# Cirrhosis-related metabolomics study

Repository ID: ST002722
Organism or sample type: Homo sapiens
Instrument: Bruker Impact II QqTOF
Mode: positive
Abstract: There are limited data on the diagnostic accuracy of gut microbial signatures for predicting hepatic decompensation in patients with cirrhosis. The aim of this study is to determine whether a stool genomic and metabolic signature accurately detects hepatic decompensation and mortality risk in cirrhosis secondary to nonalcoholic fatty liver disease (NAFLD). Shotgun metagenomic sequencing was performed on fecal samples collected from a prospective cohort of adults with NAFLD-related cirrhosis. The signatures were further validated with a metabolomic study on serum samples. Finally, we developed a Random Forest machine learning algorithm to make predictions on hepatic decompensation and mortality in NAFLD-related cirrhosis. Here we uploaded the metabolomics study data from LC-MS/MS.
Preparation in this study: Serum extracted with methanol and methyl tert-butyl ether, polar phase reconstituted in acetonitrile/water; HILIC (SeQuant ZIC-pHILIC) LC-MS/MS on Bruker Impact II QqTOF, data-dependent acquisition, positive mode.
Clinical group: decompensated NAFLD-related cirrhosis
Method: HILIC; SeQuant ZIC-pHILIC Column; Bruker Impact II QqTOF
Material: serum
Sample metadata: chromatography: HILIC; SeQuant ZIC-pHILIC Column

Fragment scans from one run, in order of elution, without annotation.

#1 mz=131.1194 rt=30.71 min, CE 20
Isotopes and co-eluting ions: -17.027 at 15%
**+++ (30-100%)** 86.097

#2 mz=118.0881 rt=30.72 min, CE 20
**+++ (30-100%)** 72.081

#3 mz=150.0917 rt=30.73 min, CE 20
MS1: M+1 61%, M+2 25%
**+++ (30-100%)** 150.091

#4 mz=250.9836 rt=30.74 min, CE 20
**+++ (30-100%)** 223.977 / 241.987 / 196.966

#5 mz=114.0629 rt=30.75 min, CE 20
**+++ (30-100%)** 114.068

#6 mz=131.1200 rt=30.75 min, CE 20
**+++ (30-100%)** 86.097

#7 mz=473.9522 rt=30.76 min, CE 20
**+++ (30-100%)** 464.958

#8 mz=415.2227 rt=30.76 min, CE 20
**+++ (30-100%)** 119.087

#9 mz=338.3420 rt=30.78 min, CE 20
**+++ (30-100%)** 338.342 / 90.055

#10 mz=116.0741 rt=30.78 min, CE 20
**+++ (30-100%)** 72.081
**++ (10-30%)** 70.065

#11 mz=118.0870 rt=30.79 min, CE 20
**+++ (30-100%)** 72.081

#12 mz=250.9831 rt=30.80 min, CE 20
**+++ (30-100%)** 223.977 / 241.988 / 196.968

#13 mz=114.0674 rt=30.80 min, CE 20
**+++ (30-100%)** 114.068 / 70.065

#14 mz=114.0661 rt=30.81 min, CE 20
**+++ (30-100%)** 70.065 / 114.066

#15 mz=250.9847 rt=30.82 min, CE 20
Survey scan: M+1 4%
**+++ (30-100%)** 223.977 / 241.987 / 196.967 / 250.989

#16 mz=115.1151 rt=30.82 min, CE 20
**+++ (30-100%)** 72.081 / 70.064

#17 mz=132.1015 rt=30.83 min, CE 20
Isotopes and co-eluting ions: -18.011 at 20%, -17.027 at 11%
**+++ (30-100%)** 86.096

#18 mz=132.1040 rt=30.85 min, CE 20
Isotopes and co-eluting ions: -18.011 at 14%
**+++ (30-100%)** 86.097

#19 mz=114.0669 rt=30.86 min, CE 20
**+++ (30-100%)** 70.065 / 114.067

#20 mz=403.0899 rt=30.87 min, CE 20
**+++ (30-100%)** 403.093

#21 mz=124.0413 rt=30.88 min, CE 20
**+++ (30-100%)** 122.097

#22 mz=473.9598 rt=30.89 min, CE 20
**+++ (30-100%)** 473.959 / 464.957

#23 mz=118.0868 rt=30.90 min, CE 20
**+++ (30-100%)** 72.081

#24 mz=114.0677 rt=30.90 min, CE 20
**+++ (30-100%)** 114.067 / 70.066

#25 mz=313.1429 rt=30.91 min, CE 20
**+++ (30-100%)** 91.054

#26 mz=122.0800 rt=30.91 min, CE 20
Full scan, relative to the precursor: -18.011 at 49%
**+++ (30-100%)** 122.097

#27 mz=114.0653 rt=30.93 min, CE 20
**+++ (30-100%)** 70.065 / 114.066

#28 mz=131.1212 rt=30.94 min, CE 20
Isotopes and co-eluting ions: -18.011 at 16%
**+++ (30-100%)** 86.097 / 131.118

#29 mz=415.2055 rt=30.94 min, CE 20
**+++ (30-100%)** 119.086

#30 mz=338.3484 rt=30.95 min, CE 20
**+++ (30-100%)** 338.343 / 90.055
